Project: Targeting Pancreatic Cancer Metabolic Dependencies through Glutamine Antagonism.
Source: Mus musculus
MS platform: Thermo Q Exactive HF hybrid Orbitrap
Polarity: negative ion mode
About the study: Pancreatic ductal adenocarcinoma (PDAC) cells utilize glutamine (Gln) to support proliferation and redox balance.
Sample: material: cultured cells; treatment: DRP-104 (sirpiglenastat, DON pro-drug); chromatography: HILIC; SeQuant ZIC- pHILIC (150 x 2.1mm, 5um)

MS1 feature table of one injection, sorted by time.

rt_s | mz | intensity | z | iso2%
1492 | 162.4685 | 1.9e5 | - | -
1492 | 121.8765 | 1.8e5 | - | -
1492 | 315.9011 | 1.8e5 | - | -
1492 | 78.0377 | 1.7e5 | - | -
1492 | 719.2591 | 1.7e5 | 2 | -
1492 | 78.0540 | 1.6e5 | - | -
1492 | 506.6239 | 1.5e5 | - | -
1492 | 228.1147 | 1.5e5 | - | -
1492 | 374.8876 | 1.3e5 | - | -
1492 | 121.8931 | 1.3e5 | - | -
1492 | 121.9376 | 1.3e5 | - | -
1492 | 121.9158 | 1.2e5 | - | -
1492 | 349.3890 | 1.2e5 | - | -
1492 | 167.9597 | 1.2e5 | - | -
1492 | 612.5187 | 1.1e5 | - | -
1492 | 216.7474 | 1.0e5 | - | -
1492 | 93.0175 | 9.8e4 | - | -
1492 | 121.8545 | 9.3e4 | - | -
1492 | 78.0748 | 8.4e4 | - | -
1492 | 121.9486 | 8.4e4 | - | -
1492 | 336.3487 | 7.9e4 | - | -
1492 | 546.5917 | 7.2e4 | - | -
1494 | 121.9657 | 1.9e5 | - | -
1494 | 864.7129 | 1.8e5 | - | -
1494 | 185.9750 | 1.7e5 | - | -
1494 | 166.9169 | 1.5e5 | - | -
1494 | 527.8295 | 1.5e5 | - | -
1494 | 162.5086 | 1.4e5 | - | -
1494 | 527.3283 | 1.3e5 | - | -
1494 | 163.4110 | 1.3e5 | - | -
1494 | 190.9540 | 1.2e5 | - | -
1494 | 739.2553 | 1.2e5 | - | -
1494 | 77.9950 | 1.2e5 | - | -
1494 | 228.1819 | 1.1e5 | - | -
1494 | 206.8949 | 1.1e5 | - | -
1494 | 93.7559 | 1.1e5 | - | -
1494 | 229.6841 | 1.1e5 | - | -
1494 | 202.8991 | 8.8e4 | - | -
1494 | 362.8902 | 7.4e4 | - | -
1494 | 161.9750 | 7.4e4 | - | -
1494 | 78.0639 | 6.7e4 | - | -
1495 | 78.0355 | 1.8e5 | - | -
1495 | 121.9319 | 1.7e5 | - | -
1495 | 78.0470 | 1.1e5 | - | -
1495 | 82.9723 | 9.8e4 | - | -
1495 | 121.9549 | 9.7e4 | - | -
1495 | 78.0098 | 8.9e4 | - | -
1495 | 121.9066 | 8.7e4 | - | -
1495 | 208.9531 | 7.8e4 | - | -
1495 | 141.9802 | 7.3e4 | - | -
1495 | 253.2169 | 6.8e4 | - | -
1495 | 96.9697 | 5.7e4 | - | -
1495 | 78.0756 | 5.5e4 | - | -
1495 | 312.0105 | 5.1e4 | - | -
1495 | 246.8969 | 4.5e4 | - | -
1497 | 140.9464 | 1.9e5 | - | -
1497 | 121.8782 | 1.7e5 | - | -
1497 | 163.5951 | 1.2e5 | - | -
1497 | 78.0461 | 1.1e5 | - | -
1497 | 91.0049 | 7.9e4 | - | -
1497 | 227.8780 | 7.8e4 | - | -
1497 | 102.9884 | 6.3e4 | - | -
1499 | 121.9334 | 1.8e5 | - | -
1499 | 78.0479 | 8.8e4 | - | -
1499 | 216.7510 | 8.2e4 | - | -
1499 | 224.9151 | 6.6e4 | - | -
1500 | 116.9331 | 8.6e4 | - | -
1500 | 266.9283 | 5.1e4 | - | -
1500 | 350.8687 | 4.4e4 | - | -
1500 | 169.0969 | 3.9e4 | - | -
1501 | 310.8767 | 9.1e4 | - | -
1501 | 244.9050 | 8.6e4 | - | -
1501 | 162.9341 | 6.5e4 | - | -
1501 | 80.0234 | 5.6e4 | - | -
1503 | 78.0529 | 1.3e5 | - | -
1503 | 97.0042 | 4.8e4 | - | -
1503 | 87.2643 | 4.4e4 | - | -
1503 | 161.9516 | 3.5e4 | - | -
1504 | 78.0421 | 1.8e5 | - | -
1504 | 94.9960 | 6.9e4 | - | -
1504 | 284.2665 | 3.7e4 | - | -
1504 | 185.0122 | 3.3e4 | - | -
1504 | 264.9077 | 3.2e4 | - | -
1504 | 74.9607 | 2.7e4 | - | -
1505 | 487.6825 | 1.5e5 | - | -
1505 | 140.9472 | 1.2e5 | - | -
1505 | 207.0034 | 9.3e4 | - | -
1505 | 121.8785 | 7.4e4 | - | -
1505 | 79.9978 | 4.1e4 | - | -
1505 | 377.9816 | 3.5e4 | - | -
1507 | 100.9662 | 1.4e5 | - | -
1507 | 91.0364 | 7.6e4 | - | -
1507 | 78.0464 | 5.4e4 | - | -
1507 | 355.8712 | 2.6e4 | - | -
1508 | 121.9455 | 1.9e5 | - | -
1508 | 94.9623 | 6.9e4 | - | -
1508 | 206.8957 | 5.3e4 | - | -
1508 | 121.9085 | 3.9e4 | - | -
1509 | 78.0420 | 9.9e4 | - | -
1509 | 215.8371 | 4.3e4 | - | -
